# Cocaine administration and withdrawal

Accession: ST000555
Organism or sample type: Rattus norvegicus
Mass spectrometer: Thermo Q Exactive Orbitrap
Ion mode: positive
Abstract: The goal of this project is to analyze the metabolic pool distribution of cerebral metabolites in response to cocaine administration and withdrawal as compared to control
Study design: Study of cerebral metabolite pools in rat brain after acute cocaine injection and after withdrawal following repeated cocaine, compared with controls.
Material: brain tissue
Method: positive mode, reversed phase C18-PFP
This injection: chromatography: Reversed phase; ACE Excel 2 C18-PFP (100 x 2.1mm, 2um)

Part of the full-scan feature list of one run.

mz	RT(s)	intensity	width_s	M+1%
917.7	38	1.2e5	2	-
280.9	38	1.1e5	2	-
862.5	38	1.1e5	2	44
953.5	38	1.0e5	2	-
623.8	38	9.5e4	2	-
931.9	38	8.8e4	3	81
839.4	38	8.8e4	3	48
830.8	38	8.7e4	3	-
845.7	38	8.5e4	2	30
965.3	38	8.2e4	2	76
936.2	38	8.2e4	3	55
675.9	38	7.9e4	3	-
208.1	38	7.9e4	2	-
178.2	38	7.9e4	3	-
956.4	38	7.9e4	3	-
700.9	38	7.8e4	2	-
232.1	38	7.7e4	2	-
663.9	38	7.6e4	2	-
848.0	38	7.5e4	3	-
755.8	38	7.4e4	3	76
898.2	38	7.4e4	2	77
901.4	38	7.4e4	3	-
814.3	38	7.1e4	4	-
875.0	38	7.1e4	2	-
606.2	38	7.1e4	2	-
634.1	38	7.0e4	3	-
974.5	38	7.0e4	3	86
880.2	38	6.9e4	2	-
999.7	38	6.9e4	2	-
915.6	38	6.8e4	2	74
945.7	38	6.6e4	3	-
906.9	38	6.6e4	3	-
982.4	38	6.6e4	3	-
737.0	38	6.5e4	2	-
632.8	38	6.5e4	3	-
612.4	38	6.4e4	3	58
685.8	38	6.4e4	4	-
569.2	38	6.4e4	3	-
708.6	38	6.4e4	3	-
767.1	38	6.4e4	2	68
428.7	38	6.4e4	3	-
593.6	38	6.3e4	4	-
603.8	38	6.3e4	4	-
616.8	38	6.1e4	3	-
683.4	38	6.1e4	3	-
607.4	38	6.1e4	2	-
570.3	38	6.1e4	2	-
571.9	38	6.1e4	4	-
218.0	38	6.0e4	2	-
485.1	38	6.0e4	3	-
904.7	38	6.0e4	2	-
532.8	38	6.0e4	2	-
868.7	38	5.9e4	2	-
737.9	38	5.9e4	2	-
844.8	38	5.9e4	3	-
553.8	38	5.8e4	2	-
791.4	38	5.8e4	3	66
820.4	38	5.8e4	3	-
505.8	38	5.7e4	1	-
764.7	38	5.7e4	3	-
817.6	38	5.5e4	3	57
608.8	38	5.5e4	4	-
619.8	38	5.5e4	3	-
622.8	38	5.5e4	3	-
555.8	38	5.5e4	4	-
822.5	38	5.5e4	3	-
758.5	38	5.4e4	3	59
909.1	38	5.4e4	3	-
835.7	38	5.3e4	3	70
861.5	38	5.1e4	4	-
545.8	38	5.1e4	3	-
833.5	38	5.1e4	3	-
605.4	38	5.0e4	3	-
873.1	38	5.0e4	2	-
711.8	38	5.0e4	4	-
542.0	38	5.0e4	3	-
704.0	38	5.0e4	4	-
672.5	38	5.0e4	2	-
712.6	38	4.9e4	4	58
557.6	38	4.9e4	2	56
727.4	38	4.9e4	3	-
563.8	38	4.8e4	3	-
836.9	38	4.8e4	3	-
635.2	38	4.8e4	4	-
873.9	38	4.8e4	3	-
779.3	38	4.8e4	2	-
879.2	38	4.7e4	4	-
692.5	38	4.7e4	2	-
641.6	38	4.6e4	3	-
726.2	38	4.6e4	2	-
627.0	38	4.6e4	4	-
804.9	38	4.6e4	4	-
902.0	38	4.6e4	5	-
487.1	38	4.6e4	3	-
670.6	38	4.6e4	2	-
656.5	38	4.5e4	6	-
749.8	38	4.5e4	5	-
955.5	38	4.4e4	4	-
679.6	38	4.4e4	5	-
984.4	38	4.3e4	4	-
